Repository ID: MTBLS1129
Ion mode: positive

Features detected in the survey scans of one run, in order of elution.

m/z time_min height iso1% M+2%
220.023 8.96 5.7e3 15 -
166.107 8.99 7.3e3 - -
209.200 9.00 1.7e4 - -
312.329 9.00 1.0e4 21 -
393.213 9.00 9.2e3 - -
382.316 9.00 5.1e3 - -
167.990 9.00 4.1e3 - -
732.551 9.01 6.3e3 - -
620.433 9.01 4.4e3 - -
185.115 9.02 5.4e3 - -
806.563 9.02 5.2e3 - -
147.931 9.04 2.1e4 - -
149.931 9.04 2.0e4 - -
229.142 9.04 7.6e3 - -
759.570 9.05 7.8e3 - -
759.566 9.10 8.4e3 - -
102.090 9.13 4.1e3 - -
758.567 9.14 1.9e4 - -
780.548 9.17 1.1e4 44 -
759.571 9.19 8.8e3 - -
236.070 9.34 4.4e3 - -
229.139 9.37 7.6e3 - -
165.112 9.39 4.1e3 - -
139.985 9.44 5.3e3 - -
332.334 9.50 1.7e4 - -
312.329 9.50 1.1e4 - -
141.000 9.50 9.5e3 - -
393.213 9.50 8.2e3 - -
167.992 9.50 6.4e3 - -
280.096 9.50 5.1e3 - -
318.930 9.50 4.9e3 - -
123.091 9.51 1.5e4 - -
620.436 9.51 4.2e3 - -
359.241 9.52 5.4e3 - -
220.026 9.54 5.4e3 - -
531.407 9.55 2.8e4 - -
532.401 9.55 1.1e4 33 9
236.073 9.58 4.5e3 - -
236.070 9.59 4.5e3 - -
166.105 9.60 8.9e3 - -
229.142 9.76 8.2e3 - -
236.073 9.78 4.4e3 - -
236.070 9.89 5.3e3 - -
416.365 9.89 5.2e3 28 -
220.026 9.93 4.9e3 - -
165.112 10.01 4.5e3 - -
488.358 10.01 5.3e3 36 -
220.023 10.07 5.2e3 - -
558.484 10.15 7.3e3 37 -
229.139 10.18 1.0e4 - -
220.023 10.20 5.3e3 - -
429.372 10.21 3.5e4 - -
430.377 10.21 1.9e4 24 5
236.070 10.22 6.0e3 16 -
581.364 10.23 6.7e3 - -
359.238 10.23 5.8e3 - -
137.107 10.23 4.8e3 - -
494.315 10.23 4.4e3 - -
620.435 10.24 4.4e3 33 -
488.358 10.25 5.2e3 - -
532.382 10.41 5.2e3 - -
234.040 10.46 1.6e4 - -
220.023 10.48 5.5e3 - -
111.091 10.51 2.1e4 7 -
138.102 10.51 1.2e4 - -
150.102 10.51 9.0e3 - -
109.075 10.51 7.6e3 - -
125.084 10.52 3.2e4 - -
97.076 10.52 1.2e4 - -
102.128 10.56 3.4e4 7 -
185.114 10.56 1.2e4 8 -
337.104 10.57 4.5e3 18 -
236.070 10.57 1.6e4 - -
437.196 10.57 6.7e3 - -
106.059 10.58 3.0e4 - -
361.234 10.58 2.4e4 17 -
359.239 10.58 2.0e4 18 -
145.263 10.58 1.7e4 - -
121.966 10.58 1.4e4 - -
149.931 10.58 1.3e4 - -
326.876 10.58 8.2e3 - -
425.214 10.58 7.1e3 - -
123.964 10.58 6.6e3 - -
441.298 10.58 6.0e3 - -
62.931 10.58 4.3e3 - -
158.963 10.58 3.6e4 - -
669.418 10.58 2.7e4 - -
118.122 10.58 2.7e4 - -
217.104 10.58 2.2e4 - -
166.107 10.58 1.8e4 - -
713.442 10.58 1.2e4 35 -
218.148 10.58 8.7e3 - -
447.900 10.58 7.5e3 - -
204.122 10.58 5.9e3 - -
254.138 10.58 5.7e3 - -
191.128 10.58 5.7e3 - -
463.217 10.58 4.6e3 - -
316.928 10.58 4.3e3 - -
100.111 10.58 4.3e3 - -
148.087 10.59 1.5e4 - -
576.410 10.59 1.1e4 37 -
532.382 10.59 9.6e3 29 -
189.113 10.59 9.4e3 - -
620.435 10.59 8.4e3 33 -
162.102 10.59 6.0e3 - -
872.540 10.59 2.5e4 - -
901.568 10.59 2.3e4 - -
309.088 10.59 1.9e4 - -
163.097 10.59 1.2e4 - -
311.088 10.59 7.5e3 - -
782.848 10.60 3.0e4 - -
828.549 10.60 2.9e4 - -
858.590 10.60 2.6e4 32 -
721.474 10.60 2.5e4 - -
856.579 10.60 2.3e4 - -
437.234 10.60 2.0e4 - -
910.509 10.60 2.0e4 - -
723.493 10.60 1.0e4 - -
771.499 10.60 8.0e3 - -
854.564 10.60 6.8e3 - -
474.833 10.60 3.2e4 - -
273.917 10.60 3.2e4 - -
718.572 10.60 3.0e4 40 -
494.810 10.60 2.9e4 - -
777.544 10.60 2.7e4 104 -
689.557 10.60 2.2e4 64 -
791.056 10.60 2.1e4 - -
844.530 10.60 2.0e4 - -
404.785 10.60 1.9e4 - -
868.535 10.60 1.9e4 - -
750.042 10.60 1.9e4 - -
385.900 10.60 1.8e4 - -
257.939 10.60 1.6e4 - -
894.535 10.60 1.6e4 64 -
218.911 10.60 1.2e4 - -
234.883 10.60 1.1e4 - -
594.480 10.60 1.1e4 - -
223.990 10.60 1.0e4 - -
721.578 10.60 1.0e4 - -
528.721 10.60 1.0e4 - -
199.948 10.60 9.2e3 - -
489.757 10.60 8.9e3 - -
797.622 10.60 8.7e3 - -
829.534 10.60 8.0e3 - -
866.511 10.60 6.9e3 - -
972.474 10.60 6.9e3 - -
492.344 10.60 5.3e3 - -
429.851 10.60 4.3e3 - -
506.359 10.61 3.6e4 29 -
769.602 10.61 2.9e4 - -
426.318 10.61 2.9e4 40 -
343.194 10.61 2.7e4 - -
476.313 10.61 2.4e4 - -
321.211 10.61 2.4e4 - -
774.611 10.61 2.3e4 - -
476.748 10.61 2.2e4 47 -
423.769 10.61 2.2e4 44 -
381.740 10.61 2.0e4 38 -
400.766 10.61 2.0e4 - -
416.782 10.61 1.9e4 55 -
394.751 10.61 1.9e4 37 -
362.256 10.61 1.7e4 - -
720.558 10.61 1.7e4 - -
391.271 10.61 1.6e4 - -
380.267 10.61 1.6e4 36 -
337.203 10.61 1.5e4 - -
450.736 10.61 1.5e4 - -
386.761 10.61 1.4e4 - -
773.614 10.61 1.3e4 - -
405.768 10.61 1.3e4 - -
331.844 10.61 1.2e4 - -
490.812 10.61 1.2e4 - -
360.221 10.61 1.1e4 - -
343.785 10.61 1.1e4 - -
345.207 10.61 1.0e4 - -
701.552 10.61 1.0e4 - -
361.272 10.61 9.6e3 - -
461.801 10.61 9.4e3 - -
402.763 10.61 9.4e3 - -
475.738 10.61 9.3e3 - -
383.788 10.61 9.2e3 - -
802.517 10.61 9.0e3 - -
437.785 10.61 8.9e3 - -
379.756 10.61 8.7e3 - -
422.759 10.61 8.6e3 - -
384.287 10.61 8.2e3 - -
339.220 10.61 8.1e3 - -
473.722 10.61 7.9e3 - -
422.235 10.61 7.8e3 - -
548.409 10.61 7.4e3 - -
373.257 10.61 7.3e3 - -
385.277 10.61 7.2e3 - -
799.519 10.61 7.0e3 - -
303.217 10.61 6.9e3 - -
370.251 10.61 6.6e3 - -
497.197 10.61 6.5e3 - -
408.791 10.61 5.6e3 - -
384.781 10.61 4.9e3 - -
247.891 10.61 3.1e4 - -
100.956 10.61 2.5e4 - -
